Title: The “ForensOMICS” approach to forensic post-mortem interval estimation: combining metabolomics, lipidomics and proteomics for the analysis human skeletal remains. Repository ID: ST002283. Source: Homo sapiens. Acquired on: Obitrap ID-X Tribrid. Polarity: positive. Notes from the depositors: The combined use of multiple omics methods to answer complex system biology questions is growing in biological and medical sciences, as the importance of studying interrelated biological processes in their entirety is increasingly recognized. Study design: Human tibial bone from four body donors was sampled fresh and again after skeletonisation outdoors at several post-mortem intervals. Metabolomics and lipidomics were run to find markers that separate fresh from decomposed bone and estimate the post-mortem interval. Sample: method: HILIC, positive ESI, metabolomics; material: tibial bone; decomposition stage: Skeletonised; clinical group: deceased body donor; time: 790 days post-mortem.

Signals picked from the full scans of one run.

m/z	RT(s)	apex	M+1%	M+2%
121.966	156	1.5e5	-	-
832.021	156	1.5e5	133	-
315.202	156	1.5e5	-	-
356.315	156	1.5e5	-	-
260.123	156	1.4e5	-	-
300.155	156	1.4e5	-	-
282.144	156	1.3e5	-	-
128.070	156	1.3e5	-	-
355.197	156	1.3e5	-	-
186.112	156	1.2e5	-	-
823.511	156	1.2e5	-	-
123.044	156	1.1e5	-	-
474.290	156	1.1e5	-	-
386.239	156	1.1e5	-	-
369.213	156	1.1e5	-	-
456.245	156	1.1e5	-	-
407.189	156	1.0e5	-	-
242.174	156	1.0e5	-	-
103.955	156	1.0e5	-	-
211.107	156	9.5e4	-	-
341.181	156	9.4e4	-	-
184.096	156	9.3e4	-	-
342.202	156	9.1e4	-	-
247.107	156	9.0e4	-	-
352.184	156	7.7e4	-	-
358.207	156	7.6e4	-	-
189.123	156	7.4e4	-	-
344.192	156	7.1e4	-	-
209.128	156	6.9e4	-	-
849.540	156	6.9e4	-	-
230.138	156	6.1e4	-	-
296.159	156	5.6e4	-	-
211.143	157	3.4e5	-	-
227.102	157	2.3e5	-	-
256.128	157	1.9e5	-	-
244.128	157	1.6e5	-	-
200.237	157	1.4e5	-	-
199.107	157	1.3e5	-	-
230.149	157	1.3e5	-	-
430.388	157	9.9e4	-	-
266.147	157	9.8e4	-	-
378.166	157	2.1e5	-	-
172.096	157	1.9e5	-	-
278.147	157	1.7e5	-	-
317.258	157	1.6e5	-	-
167.081	157	1.5e5	-	-
177.102	157	1.5e5	-	-
366.163	157	1.4e5	-	-
267.094	157	1.1e5	-	-
254.113	157	8.9e4	-	-
169.097	157	8.9e4	-	-
364.186	157	8.7e4	-	-
606.368	157	7.8e4	-	-
375.164	157	7.5e4	-	-
130.086	157	6.1e4	-	-
219.174	157	5.6e4	-	-
497.235	158	3.6e5	-	-
445.367	158	3.5e5	-	-
821.509	158	3.3e5	45	-
577.743	158	3.1e5	-	-
241.118	158	3.1e5	-	-
817.002	158	2.9e5	-	-
825.515	158	2.9e5	-	-
409.183	158	2.9e5	-	-
372.259	158	2.9e5	-	-
365.157	158	2.8e5	-	-
308.121	158	2.8e5	-	-
328.232	158	2.7e5	-	-
272.258	158	2.6e5	-	-
860.664	158	2.6e5	-	-
541.261	158	2.5e5	-	-
459.279	158	2.5e5	-	-
799.554	158	2.4e5	-	-
416.285	158	2.3e5	-	-
568.734	158	2.3e5	-	-
772.612	158	2.3e5	-	-
728.586	158	2.2e5	-	-
841.533	158	2.2e5	-	-
252.131	158	2.2e5	-	-
992.743	158	2.2e5	-	-
460.311	158	2.1e5	-	-
243.133	158	2.1e5	-	-
213.123	158	1.9e5	-	-
302.304	158	1.9e5	-	-
371.192	158	1.7e5	-	-
964.711	158	1.6e5	-	-
858.599	158	1.6e5	-	-
640.534	158	1.6e5	-	-
684.560	158	1.6e5	-	-
596.508	158	1.6e5	-	-
282.105	158	1.5e5	-	-
401.239	158	1.4e5	-	-
826.017	158	1.4e5	-	-
817.642	158	1.4e5	-	-
318.299	158	1.3e5	-	-
242.113	158	1.3e5	-	-
306.242	158	1.3e5	-	-
152.070	158	1.1e5	-	-
570.456	158	1.1e5	-	-
141.065	158	1.0e5	-	-
111.055	158	9.9e4	-	-
328.320	158	9.6e4	-	-
353.217	158	8.1e4	-	-
184.107	158	6.9e4	-	-
556.441	158	6.7e4	-	-
255.133	158	5.8e4	-	-
233.078	158	2.8e5	-	-
259.128	158	1.8e5	-	-
107.070	158	1.5e5	-	-
174.112	158	1.3e5	-	-
423.222	158	1.2e5	-	-
281.110	158	1.1e5	-	-
518.316	158	9.5e4	-	-
562.342	158	9.2e4	-	-
346.331	158	8.6e4	-	-
383.229	158	8.2e4	-	-
323.169	158	7.7e4	-	-
342.212	158	6.8e4	-	-
337.184	158	6.7e4	-	-
370.735	159	2.7e5	-	-
115.086	159	1.9e5	-	-
298.175	159	1.5e5	-	-
797.475	159	1.3e5	-	-
157.169	159	1.2e5	-	-
129.102	159	1.1e5	-	-
139.086	159	8.6e4	-	-
650.393	159	8.0e4	-	-
112.075	159	7.8e4	-	-
271.128	159	7.3e4	-	-
424.363	159	5.7e4	-	-
392.749	159	3.1e5	-	-
809.493	159	2.0e5	83	-
278.211	159	1.3e5	-	-
301.186	159	1.1e5	-	-
194.117	159	9.4e4	-	-
166.086	159	8.9e4	-	-
230.247	160	8.3e4	-	-
274.273	161	2.8e5	-	-
316.186	161	2.1e5	-	-
414.761	161	1.7e5	-	-
143.081	161	1.6e5	-	-
357.176	161	1.3e5	-	-
229.154	161	1.1e5	-	-
164.143	161	9.2e4	-	-
298.273	161	8.9e4	-	-
379.159	161	8.6e4	-	-
458.788	161	8.6e4	-	-
248.112	161	8.4e4	-	-
270.094	161	6.7e4	-	-
402.234	161	6.7e4	-	-
215.102	161	6.3e4	-	-
132.101	161	6.3e4	-	-
539.717	161	5.9e4	-	-
424.218	161	5.6e4	-	-
277.190	161	4.9e4	-	-
651.120	161	4.8e4	-	-
872.540	161	3.1e5	39	-
242.149	161	2.5e5	-	-
916.566	161	2.4e5	57	-
560.326	161	2.1e5	-	-
604.352	161	1.9e5	30	-
960.592	161	1.9e5	-	-
648.378	161	1.9e5	34	-
311.168	161	1.8e5	-	-
692.404	161	1.7e5	35	-
810.998	161	1.5e5	66	-
265.115	161	1.4e5	-	-
287.207	161	1.4e5	-	-
516.300	161	1.3e5	-	-
436.774	161	1.2e5	66	-
472.274	161	9.4e4	-	-
115.050	161	9.3e4	-	-
506.257	161	9.3e4	-	-
338.168	161	8.5e4	-	-
194.081	161	7.8e4	-	-
186.148	161	7.4e4	-	-
294.142	161	6.0e4	-	-
666.130	161	5.2e4	-	-
802.485	161	5.1e4	-	-
181.133	161	4.8e4	-	-
159.076	162	5.2e4	-	-
309.155	162	1.2e5	-	-
736.431	162	1.0e5	-	-
189.052	162	6.6e4	-	-
182.190	163	1.5e5	-	-
264.195	164	2.5e5	-	-
198.127	164	1.4e5	-	-
330.165	164	2.0e5	-	-
351.206	164	1.3e5	-	-
180.065	164	1.1e5	-	-
167.117	164	9.3e4	-	-
239.138	164	9.1e4	-	-
352.147	164	8.6e4	-	-
443.272	164	6.1e4	-	-
140.070	164	5.1e4	-	-
465.284	164	4.9e4	-	-
203.102	164	4.6e4	-	-
272.258	165	2.2e5	-	-
600.883	165	2.1e5	-	-
123.055	165	1.4e5	-	-
